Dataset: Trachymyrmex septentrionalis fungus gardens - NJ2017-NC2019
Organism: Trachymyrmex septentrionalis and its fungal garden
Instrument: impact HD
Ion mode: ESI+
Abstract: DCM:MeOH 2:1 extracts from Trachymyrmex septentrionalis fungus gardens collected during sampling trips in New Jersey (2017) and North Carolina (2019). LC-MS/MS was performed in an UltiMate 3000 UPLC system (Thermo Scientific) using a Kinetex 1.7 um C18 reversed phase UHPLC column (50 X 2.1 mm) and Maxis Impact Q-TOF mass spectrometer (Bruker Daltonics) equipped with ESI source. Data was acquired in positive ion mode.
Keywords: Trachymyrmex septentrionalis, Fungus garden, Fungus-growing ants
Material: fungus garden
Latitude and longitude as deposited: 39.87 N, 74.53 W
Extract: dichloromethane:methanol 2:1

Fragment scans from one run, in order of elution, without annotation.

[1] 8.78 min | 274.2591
| m/z | rel. int. |
|---|---|
| 274.2588 | 999 |
| 272.2414 | 46 |
| 256.2474 | 166 |
| 254.2305 | 195 |
| 106.0537 | 107 |

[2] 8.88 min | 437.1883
| m/z | rel. int. |
|---|---|
| 437.1880 | 999 |
| 435.2748 | 64 |
| 435.1857 | 66 |
| 381.1788 | 53 |
| 375.2510 | 51 |
| 349.1883 | 46 |
| 303.1084 | 61 |
| 265.1303 | 46 |
| 262.1026 | 46 |

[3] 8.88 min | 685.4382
| m/z | rel. int. |
|---|---|
| 685.4364 | 999 |
| 683.6155 | 39 |
| 683.5656 | 48 |
| 683.4355 | 56 |
| 682.5663 | 25 |
| 666.6415 | 87 |
| 437.1892 | 32 |
| 430.0789 | 31 |
| 429.0782 | 44 |
| 360.0183 | 25 |
| 359.0205 | 44 |
| 309.1230 | 28 |
| 300.2761 | 38 |
| 283.2744 | 26 |
| 282.2643 | 135 |
| 264.2565 | 69 |
| 149.0170 | 34 |

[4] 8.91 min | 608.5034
| m/z | rel. int. |
|---|---|
| 608.5035 | 999 |
| 606.6532 | 42 |
| 606.5278 | 17 |
| 606.4041 | 20 |
| 605.4804 | 20 |
| 605.4058 | 28 |
| 365.1780 | 19 |
| 341.3274 | 16 |
| 340.3113 | 29 |
| 279.1052 | 17 |
| 235.1141 | 18 |
| 186.1228 | 18 |

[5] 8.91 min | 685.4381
| m/z | rel. int. |
|---|---|
| 685.4373 | 999 |
| 683.5402 | 55 |
| 683.4455 | 42 |
| 682.5350 | 54 |
| 666.6379 | 114 |
| 437.1867 | 30 |
| 337.1526 | 30 |
| 300.2752 | 70 |
| 285.0071 | 31 |
| 282.2646 | 141 |
| 271.0974 | 29 |
| 225.0223 | 53 |
| 123.0172 | 34 |

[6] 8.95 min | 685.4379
| m/z | rel. int. |
|---|---|
| 685.4382 | 999 |
| 683.5775 | 53 |
| 683.5313 | 35 |
| 683.3779 | 31 |
| 682.5453 | 40 |
| 682.2752 | 31 |
| 666.6331 | 42 |
| 300.2757 | 45 |
| 282.2627 | 138 |
| 264.2546 | 33 |
| 209.0612 | 34 |
| 123.0122 | 34 |

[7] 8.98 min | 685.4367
| m/z | rel. int. |
|---|---|
| 685.4385 | 999 |
| 683.6293 | 33 |
| 683.5530 | 36 |
| 683.5248 | 36 |
| 682.6193 | 36 |
| 682.5198 | 31 |
| 666.6407 | 48 |
| 323.1457 | 29 |
| 301.2880 | 32 |
| 300.2823 | 65 |
| 282.2592 | 42 |
| 123.0113 | 33 |

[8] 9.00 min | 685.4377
| m/z | rel. int. |
|---|---|
| 685.4379 | 999 |
| 683.6283 | 45 |
| 683.5706 | 48 |
| 683.4355 | 49 |
| 667.6495 | 34 |
| 666.6382 | 73 |
| 300.2730 | 54 |
| 283.2741 | 41 |
| 282.2674 | 78 |
| 264.2521 | 50 |

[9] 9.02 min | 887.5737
| m/z | rel. int. |
|---|---|
| 887.5738 | 999 |
| 885.5566 | 15 |
| 869.5422 | 11 |
| 829.5533 | 13 |
| 828.5635 | 19 |
| 827.5515 | 39 |
| 811.5950 | 12 |
| 594.2764 | 17 |
| 593.2772 | 15 |
| 592.2694 | 24 |
| 576.2646 | 19 |
| 575.2616 | 47 |
| 533.2511 | 16 |
| 517.2562 | 11 |
| 515.2429 | 14 |
| 262.9174 | 11 |

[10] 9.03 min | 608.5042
| m/z | rel. int. |
|---|---|
| 608.5039 | 999 |
| 606.6518 | 34 |
| 606.5906 | 20 |
| 606.4850 | 20 |
| 605.5107 | 28 |
| 605.4308 | 33 |
| 605.3744 | 20 |
| 363.1463 | 20 |
| 321.1566 | 20 |
| 295.1389 | 25 |
| 237.0887 | 23 |
| 211.0760 | 35 |
| 209.0582 | 32 |

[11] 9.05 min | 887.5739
| m/z | rel. int. |
|---|---|
| 887.5735 | 999 |
| 885.5580 | 14 |
| 870.5832 | 18 |
| 828.5596 | 29 |
| 827.5487 | 19 |
| 609.2742 | 11 |
| 593.2712 | 16 |
| 576.2717 | 45 |
| 575.2614 | 116 |
| 534.2569 | 11 |
| 533.2495 | 10 |
| 515.2444 | 35 |
| 487.2339 | 11 |
| 471.3077 | 11 |

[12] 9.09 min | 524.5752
| m/z | rel. int. |
|---|---|
| 524.5748 | 887 |
| 522.5955 | 999 |
| 507.5652 | 41 |
| 506.5601 | 47 |
| 465.1940 | 30 |
| 297.3193 | 64 |
| 296.3187 | 279 |
| 295.1387 | 50 |
| 283.2472 | 60 |
| 282.2969 | 55 |
| 272.2757 | 35 |
| 269.2878 | 79 |
| 268.2839 | 358 |
| 221.0979 | 34 |

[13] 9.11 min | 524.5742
| m/z | rel. int. |
|---|---|
| 524.5756 | 999 |
| 522.5951 | 845 |
| 522.4553 | 34 |
| 507.5678 | 104 |
| 506.5697 | 74 |
| 351.1694 | 38 |
| 323.1380 | 32 |
| 300.3170 | 63 |
| 297.3222 | 62 |
| 296.3170 | 409 |
| 283.2489 | 98 |
| 269.2852 | 32 |
| 268.2871 | 372 |
| 237.0936 | 59 |

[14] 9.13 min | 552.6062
| m/z | rel. int. |
|---|---|
| 552.6060 | 999 |
| 550.6257 | 301 |
| 535.6023 | 34 |
| 534.5942 | 102 |
| 324.3530 | 12 |
| 301.3169 | 17 |
| 300.3115 | 55 |
| 298.3301 | 13 |
| 297.3209 | 125 |
| 296.3186 | 572 |
| 282.3011 | 18 |
| 268.2867 | 17 |

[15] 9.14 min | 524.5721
| m/z | rel. int. |
|---|---|
| 524.5769 | 999 |
| 522.5950 | 867 |
| 522.4492 | 51 |
| 507.5643 | 83 |
| 506.5618 | 51 |
| 300.3134 | 45 |
| 297.3225 | 70 |
| 296.3173 | 406 |
| 283.2484 | 103 |
| 272.2791 | 69 |
| 270.3043 | 36 |
| 269.2863 | 104 |
| 268.2841 | 375 |
| 223.0732 | 48 |
| 193.0628 | 31 |
| 184.8645 | 33 |

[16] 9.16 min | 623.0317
| m/z | rel. int. |
|---|---|
| 623.0323 | 999 |
| 558.0160 | 289 |
| 541.0087 | 85 |
| 540.0027 | 910 |
| 478.9822 | 39 |
| 477.9849 | 344 |
| 475.9891 | 152 |
| 457.9780 | 47 |
| 455.9831 | 149 |
| 415.9649 | 118 |
| 413.9682 | 136 |
| 393.9619 | 166 |
| 351.9489 | 79 |
| 331.9426 | 113 |
| 291.9263 | 37 |
| 289.9302 | 58 |
| 287.9352 | 41 |

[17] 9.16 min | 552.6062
| m/z | rel. int. |
|---|---|
| 552.6060 | 999 |
| 550.6269 | 253 |
| 536.6058 | 15 |
| 535.5970 | 21 |
| 534.5959 | 90 |
| 324.3546 | 18 |
| 300.3134 | 51 |
| 298.3280 | 18 |
| 297.3213 | 135 |
| 296.3185 | 550 |
| 282.3017 | 24 |

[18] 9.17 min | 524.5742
| m/z | rel. int. |
|---|---|
| 524.5734 | 999 |
| 522.5929 | 846 |
| 522.4669 | 34 |
| 507.5656 | 30 |
| 506.5616 | 91 |
| 300.3148 | 37 |
| 297.3244 | 90 |
| 296.3192 | 310 |
| 283.2511 | 81 |
| 281.1183 | 32 |
| 269.2875 | 73 |
| 268.2823 | 344 |
| 209.0559 | 46 |
| 188.8819 | 29 |
| 123.0116 | 42 |

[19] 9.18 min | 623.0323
| m/z | rel. int. |
|---|---|
| 623.0319 | 999 |
| 558.0142 | 300 |
| 541.0060 | 112 |
| 540.0035 | 887 |
| 477.9847 | 345 |
| 475.9893 | 183 |
| 457.9794 | 59 |
| 455.9822 | 181 |
| 415.9659 | 128 |
| 413.9705 | 127 |
| 393.9627 | 225 |
| 353.9470 | 43 |
| 351.9530 | 53 |
| 333.9424 | 42 |
| 331.9432 | 119 |
| 291.9246 | 55 |
| 290.9132 | 44 |
| 289.9294 | 49 |

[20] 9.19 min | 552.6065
| m/z | rel. int. |
|---|---|
| 552.6071 | 999 |
| 550.6276 | 251 |
| 535.5981 | 54 |
| 534.5956 | 80 |
| 324.3559 | 19 |
| 301.3169 | 17 |
| 300.3134 | 36 |
| 298.3316 | 16 |
| 297.3209 | 122 |
| 296.3188 | 493 |
| 283.2455 | 21 |
| 282.3003 | 22 |

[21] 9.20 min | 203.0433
| m/z | rel. int. |
|---|---|
| 203.0430 | 999 |
| 188.0188 | 173 |
| 186.0281 | 38 |
| 171.0582 | 34 |
| 170.0588 | 57 |
| 163.0062 | 137 |
| 160.0617 | 44 |
| 159.0671 | 175 |
| 133.0478 | 39 |
| 130.0366 | 39 |

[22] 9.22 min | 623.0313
| m/z | rel. int. |
|---|---|
| 623.0311 | 999 |
| 558.0156 | 289 |
| 541.0059 | 102 |
| 540.0040 | 885 |
| 478.9830 | 38 |
| 477.9835 | 343 |
| 475.9879 | 204 |
| 457.9769 | 68 |
| 455.9839 | 165 |
| 415.9660 | 111 |
| 413.9703 | 116 |
| 393.9611 | 207 |
| 373.9569 | 41 |
| 351.9499 | 63 |
| 331.9425 | 122 |
| 290.9107 | 38 |
| 289.9287 | 55 |
| 287.9344 | 43 |

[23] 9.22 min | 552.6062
| m/z | rel. int. |
|---|---|
| 552.6054 | 999 |
| 550.6254 | 247 |
| 549.4884 | 11 |
| 535.5971 | 21 |
| 534.5948 | 69 |
| 300.3139 | 40 |
| 298.3263 | 14 |
| 297.3205 | 106 |
| 296.3180 | 512 |
| 282.3000 | 21 |

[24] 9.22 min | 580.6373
| m/z | rel. int. |
|---|---|
| 580.6379 | 999 |
| 578.5055 | 21 |
| 563.6280 | 25 |
| 562.6298 | 39 |
| 353.3899 | 26 |
| 352.3833 | 69 |
| 328.3441 | 19 |
| 325.3538 | 52 |
| 324.3490 | 109 |
| 300.3100 | 21 |
| 299.2925 | 14 |
| 297.3229 | 47 |
| 296.3175 | 152 |
| 282.3051 | 15 |
| 268.2878 | 54 |

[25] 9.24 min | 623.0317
| m/z | rel. int. |
|---|---|
| 623.0312 | 999 |
| 558.0133 | 276 |
| 541.0080 | 103 |
| 540.0041 | 900 |
| 477.9844 | 361 |
| 475.9884 | 160 |
| 457.9758 | 51 |
| 455.9823 | 176 |
| 415.9658 | 105 |
| 413.9696 | 152 |
| 395.9598 | 47 |
| 393.9611 | 179 |
| 353.9453 | 50 |
| 351.9507 | 75 |
| 333.9375 | 55 |
| 331.9440 | 92 |
| 289.9295 | 55 |
| 269.9212 | 53 |

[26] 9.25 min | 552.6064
| m/z | rel. int. |
|---|---|
| 552.6059 | 999 |
| 550.6252 | 200 |
| 535.6031 | 32 |
| 534.5897 | 65 |
| 324.3530 | 13 |
| 300.3130 | 66 |
| 298.3297 | 22 |
| 297.3213 | 132 |
| 296.3186 | 517 |
| 226.9348 | 15 |
| 216.9046 | 17 |
| 184.8655 | 37 |
| 184.0506 | 28 |
| 158.9381 | 28 |
| 112.0560 | 12 |

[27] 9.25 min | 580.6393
| m/z | rel. int. |
|---|---|
| 580.6370 | 999 |
| 578.6123 | 22 |
| 563.6266 | 41 |
| 562.6249 | 34 |
| 353.3958 | 26 |
| 352.3883 | 83 |
| 325.3555 | 53 |
| 324.3534 | 159 |
| 310.3315 | 26 |
| 297.3209 | 42 |
| 296.3193 | 198 |
| 268.2850 | 47 |
| 252.8604 | 24 |
| 243.9246 | 44 |
| 158.9411 | 50 |
| 85.0674 | 22 |

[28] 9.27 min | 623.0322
| m/z | rel. int. |
|---|---|
| 623.0319 | 999 |
| 558.0134 | 267 |
| 541.0058 | 91 |
| 540.0031 | 835 |
| 478.9847 | 42 |
| 477.9855 | 304 |
| 475.9890 | 181 |
| 457.9794 | 52 |
| 455.9816 | 157 |
| 415.9643 | 121 |
| 413.9705 | 118 |
| 395.9574 | 48 |
| 393.9632 | 196 |
| 351.9496 | 92 |
| 331.9429 | 115 |
| 311.9340 | 39 |
| 290.9146 | 39 |
| 289.9304 | 49 |

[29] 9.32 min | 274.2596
| m/z | rel. int. |
|---|---|
| 274.2582 | 999 |
| 256.2454 | 137 |
| 230.1230 | 113 |
| 212.2175 | 45 |
| 148.0599 | 59 |
| 106.0549 | 122 |
| 102.0571 | 65 |
| 88.0413 | 138 |

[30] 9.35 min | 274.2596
| m/z | rel. int. |
|---|---|
| 274.2586 | 999 |
| 256.2496 | 220 |
| 230.2253 | 49 |
| 230.1209 | 71 |
| 148.0598 | 47 |
| 106.0514 | 99 |
| 88.0404 | 86 |

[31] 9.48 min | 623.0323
| m/z | rel. int. |
|---|---|
| 623.0317 | 999 |
| 558.0150 | 299 |
| 541.0070 | 105 |
| 540.0043 | 917 |
| 477.9847 | 354 |
| 475.9901 | 190 |
| 457.9780 | 62 |
| 455.9816 | 190 |
| 415.9659 | 123 |
| 413.9698 | 156 |
| 393.9625 | 215 |
| 373.9556 | 40 |
| 353.9452 | 49 |
| 351.9505 | 95 |
| 333.9398 | 41 |
| 331.9437 | 114 |
| 289.9295 | 61 |
| 269.9220 | 42 |

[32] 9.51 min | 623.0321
| m/z | rel. int. |
|---|---|
| 623.0319 | 999 |
| 558.0164 | 291 |
| 541.0073 | 113 |
| 540.0040 | 958 |
| 477.9853 | 385 |
| 475.9886 | 196 |
| 457.9785 | 59 |
| 455.9834 | 190 |
| 415.9659 | 122 |
| 413.9696 | 140 |
| 393.9629 | 207 |
| 353.9480 | 43 |
| 351.9500 | 77 |
| 331.9426 | 118 |
| 291.9254 | 51 |
| 290.9139 | 41 |
| 289.9296 | 71 |
| 269.9224 | 48 |

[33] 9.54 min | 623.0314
| m/z | rel. int. |
|---|---|
| 623.0322 | 999 |
| 558.0155 | 270 |
| 541.0071 | 92 |
| 540.0037 | 811 |
| 478.9849 | 35 |
| 477.9857 | 312 |
| 475.9888 | 190 |
| 457.9801 | 48 |
| 455.9828 | 156 |
| 415.9659 | 110 |
| 413.9695 | 113 |
| 393.9625 | 167 |
| 353.9453 | 47 |
| 351.9520 | 73 |
| 331.9424 | 100 |
| 289.9290 | 49 |

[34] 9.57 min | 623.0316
| m/z | rel. int. |
|---|---|
| 623.0316 | 999 |
| 558.0147 | 258 |
| 541.0048 | 97 |
| 540.0038 | 821 |
| 477.9848 | 305 |
| 475.9890 | 167 |
| 457.9784 | 51 |
| 455.9821 | 169 |
| 415.9645 | 104 |
| 413.9703 | 120 |
| 393.9625 | 159 |
| 373.9558 | 35 |
| 353.9443 | 35 |
| 351.9492 | 74 |
| 331.9430 | 95 |
| 289.9286 | 51 |
| 287.9341 | 37 |

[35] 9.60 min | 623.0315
| m/z | rel. int. |
|---|---|
| 623.0321 | 999 |
| 558.0149 | 269 |
| 541.0060 | 100 |
| 540.0038 | 826 |
| 478.9862 | 37 |
| 477.9849 | 321 |
| 475.9892 | 165 |
| 457.9796 | 39 |
| 455.9825 | 162 |
| 415.9650 | 96 |
| 413.9699 | 129 |
| 393.9628 | 168 |
| 353.9468 | 40 |
| 351.9502 | 68 |
| 331.9415 | 85 |
| 289.9286 | 57 |

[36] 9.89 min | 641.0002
| m/z | rel. int. |
|---|---|
| 622.0311 | 314 |
| 602.0250 | 999 |
| 540.0020 | 245 |

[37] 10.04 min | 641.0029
| m/z | rel. int. |
|---|---|
| 623.0255 | 276 |
| 622.0369 | 501 |
| 603.0245 | 261 |
| 602.0249 | 999 |
